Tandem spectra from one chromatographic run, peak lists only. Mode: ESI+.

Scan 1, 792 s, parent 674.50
|| mz || Relative intensity ||
|| 299.1369 || 397 ||
|| 315.0999 || 346 ||
|| 333.1432 || 251 ||
|| 429.1635 || 600 ||
|| 464.2864 || 461 ||
|| 511.1960 || 454 ||
|| 529.2005 || 999 ||
|| 530.2079 || 270 ||
|| 547.2181 || 321 ||
|| 587.2129 || 407 ||
|| 629.2200 || 871 ||
|| 630.2244 || 376 ||
|| 647.2328 || 442 ||
|| 657.2167 || 261 ||
|| 659.2479 || 389 ||
|| 663.2740 || 423 ||
|| 665.2452 || 657 ||
|| 669.1972 || 364 ||

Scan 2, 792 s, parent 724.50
|| mz || Relative intensity ||
|| 120.0785 || 168 ||
|| 311.0136 || 247 ||
|| 499.1097 || 179 ||
|| 515.1035 || 352 ||
|| 517.1210 || 258 ||
|| 599.1654 || 167 ||
|| 701.2156 || 287 ||
|| 702.2197 || 226 ||
|| 703.1952 || 426 ||
|| 705.2382 || 255 ||
|| 707.3289 || 170 ||
|| 710.1522 || 274 ||
|| 714.2032 || 400 ||
|| 715.2184 || 318 ||
|| 719.2377 || 450 ||
|| 720.3447 || 168 ||
|| 721.2070 || 999 ||
|| 722.2292 || 395 ||

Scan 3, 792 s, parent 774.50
|| mz || Relative intensity ||
|| 70.0657 || 450 ||
|| 86.0957 || 928 ||
|| 120.0808 || 884 ||
|| 129.1030 || 977 ||
|| 130.0650 || 631 ||
|| 159.0915 || 999 ||
|| 527.2586 || 448 ||
|| 655.3660 || 464 ||
|| 719.8978 || 444 ||
|| 752.2670 || 465 ||
|| 759.2344 || 654 ||
|| 761.2343 || 456 ||
|| 763.3965 || 947 ||
|| 764.1223 || 481 ||
|| 764.4340 || 549 ||
|| 767.9531 || 550 ||
|| 768.2908 || 516 ||
|| 769.3878 || 480 ||

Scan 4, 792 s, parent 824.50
|| mz || Relative intensity ||
|| 70.0652 || 477 ||
|| 86.0971 || 570 ||
|| 120.0812 || 999 ||
|| 129.1025 || 748 ||
|| 159.0922 || 880 ||
|| 217.0822 || 468 ||
|| 683.8579 || 355 ||
|| 719.3937 || 433 ||
|| 762.9127 || 414 ||
|| 763.4050 || 517 ||
|| 763.9130 || 363 ||
|| 804.2747 || 372 ||
|| 805.3826 || 399 ||
|| 805.7343 || 399 ||
|| 806.7518 || 372 ||
|| 819.2944 || 348 ||
|| 821.4444 || 349 ||
|| 822.0884 || 355 ||

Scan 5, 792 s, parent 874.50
|| mz || Relative intensity ||
|| 86.0949 || 780 ||
|| 120.0801 || 999 ||
|| 129.1011 || 791 ||
|| 159.0931 || 972 ||
|| 366.1400 || 684 ||
|| 657.2299 || 693 ||
|| 763.4061 || 603 ||
|| 850.4243 || 532 ||
|| 852.4817 || 578 ||
|| 853.2495 || 691 ||
|| 853.4783 || 526 ||
|| 854.2991 || 899 ||
|| 854.4479 || 576 ||
|| 854.9838 || 645 ||
|| 863.9918 || 576 ||
|| 864.9507 || 615 ||
|| 869.4598 || 551 ||
|| 872.2424 || 599 ||

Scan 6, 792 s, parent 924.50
|| mz || Relative intensity ||
|| 120.0795 || 405 ||
|| 129.1008 || 340 ||
|| 204.0835 || 364 ||
|| 366.1361 || 384 ||
|| 657.2318 || 313 ||
|| 906.6218 || 317 ||
|| 907.5667 || 419 ||
|| 908.0107 || 360 ||
|| 908.1081 || 638 ||
|| 909.3770 || 999 ||
|| 909.5099 || 293 ||
|| 910.7944 || 443 ||
|| 910.9086 || 344 ||
|| 911.9793 || 322 ||
|| 913.3508 || 345 ||
|| 913.4976 || 387 ||
|| 914.5331 || 296 ||
|| 915.4075 || 394 ||

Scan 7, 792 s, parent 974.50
|| mz || Relative intensity ||
|| 120.0802 || 243 ||
|| 138.0549 || 241 ||
|| 204.0860 || 393 ||
|| 366.1404 || 619 ||
|| 657.2313 || 449 ||
|| 952.5684 || 256 ||
|| 954.4492 || 253 ||
|| 969.1259 || 588 ||
|| 969.3307 || 297 ||
|| 970.0780 || 274 ||
|| 970.5630 || 756 ||
|| 970.6993 || 257 ||
|| 970.8564 || 304 ||
|| 971.3110 || 310 ||
|| 971.4862 || 417 ||
|| 971.9762 || 999 ||
|| 972.1658 || 715 ||
|| 972.7612 || 349 ||

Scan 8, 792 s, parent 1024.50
|| mz || Relative intensity ||
|| 204.0874 || 392 ||
|| 366.1406 || 797 ||
|| 657.2353 || 555 ||
|| 1003.8425 || 419 ||
|| 1003.9549 || 477 ||
|| 1005.1522 || 573 ||
|| 1005.2685 || 788 ||
|| 1006.0087 || 371 ||
|| 1006.6691 || 999 ||
|| 1006.7960 || 362 ||
|| 1006.8981 || 549 ||
|| 1007.1464 || 346 ||
|| 1008.0214 || 406 ||
|| 1008.2101 || 587 ||
|| 1008.6574 || 343 ||
|| 1009.2802 || 353 ||
|| 1010.6024 || 358 ||
|| 1012.7374 || 399 ||

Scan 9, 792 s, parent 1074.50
|| mz || Relative intensity ||
|| 204.0866 || 561 ||
|| 366.1400 || 999 ||
|| 657.2327 || 915 ||
|| 1050.0801 || 475 ||
|| 1051.4888 || 454 ||
|| 1053.5364 || 465 ||
|| 1057.9333 || 533 ||
|| 1058.4436 || 489 ||
|| 1059.5963 || 494 ||
|| 1059.8156 || 434 ||
|| 1060.0952 || 512 ||
|| 1060.4187 || 562 ||
|| 1060.5818 || 489 ||
|| 1063.7828 || 449 ||
|| 1064.5117 || 435 ||
|| 1066.5844 || 451 ||
|| 1067.2131 || 435 ||
|| 1068.3319 || 629 ||

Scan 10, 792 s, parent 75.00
|| mz || Relative intensity ||
|| 51.0231 || 49 ||
|| 53.0010 || 66 ||
|| 58.0260 || 53 ||
|| 58.0609 || 41 ||
|| 59.0478 || 999 ||
|| 60.0470 || 49 ||
|| 60.0780 || 77 ||
|| 61.0312 || 154 ||
|| 69.0415 || 94 ||
|| 72.0802 || 97 ||

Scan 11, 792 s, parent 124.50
|| mz || Relative intensity ||
|| 58.0647 || 854 ||
|| 59.0500 || 673 ||
|| 59.0700 || 241 ||
|| 65.0401 || 430 ||
|| 68.9847 || 162 ||
|| 72.0813 || 264 ||
|| 73.0657 || 211 ||
|| 77.0383 || 263 ||
|| 84.9572 || 179 ||
|| 91.0529 || 260 ||
|| 92.0461 || 187 ||
|| 93.0577 || 275 ||
|| 103.0541 || 158 ||
|| 107.0733 || 241 ||
|| 109.0062 || 149 ||
|| 118.0857 || 999 ||
|| 121.0295 || 342 ||
|| 122.0938 || 201 ||

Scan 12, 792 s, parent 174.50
|| mz || Relative intensity ||
|| 77.0381 || 360 ||
|| 81.0680 || 457 ||
|| 84.9571 || 586 ||
|| 93.0640 || 450 ||
|| 127.0391 || 541 ||
|| 127.1067 || 445 ||
|| 134.0979 || 489 ||
|| 135.0435 || 377 ||
|| 135.0807 || 476 ||
|| 141.9576 || 420 ||
|| 149.0216 || 999 ||
|| 150.0217 || 363 ||
|| 153.0635 || 453 ||
|| 161.1031 || 427 ||
|| 163.0410 || 451 ||
|| 163.1087 || 358 ||
|| 165.0496 || 435 ||
|| 171.1436 || 627 ||

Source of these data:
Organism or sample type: Homo sapiens
MS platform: TripleTOF 5600+
Study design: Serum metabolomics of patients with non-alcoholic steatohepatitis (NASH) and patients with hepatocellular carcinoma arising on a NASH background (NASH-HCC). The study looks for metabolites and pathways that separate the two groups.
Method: SWATH positive mode
Material: serum
Clinical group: NASH with hepatocellular carcinoma
Project: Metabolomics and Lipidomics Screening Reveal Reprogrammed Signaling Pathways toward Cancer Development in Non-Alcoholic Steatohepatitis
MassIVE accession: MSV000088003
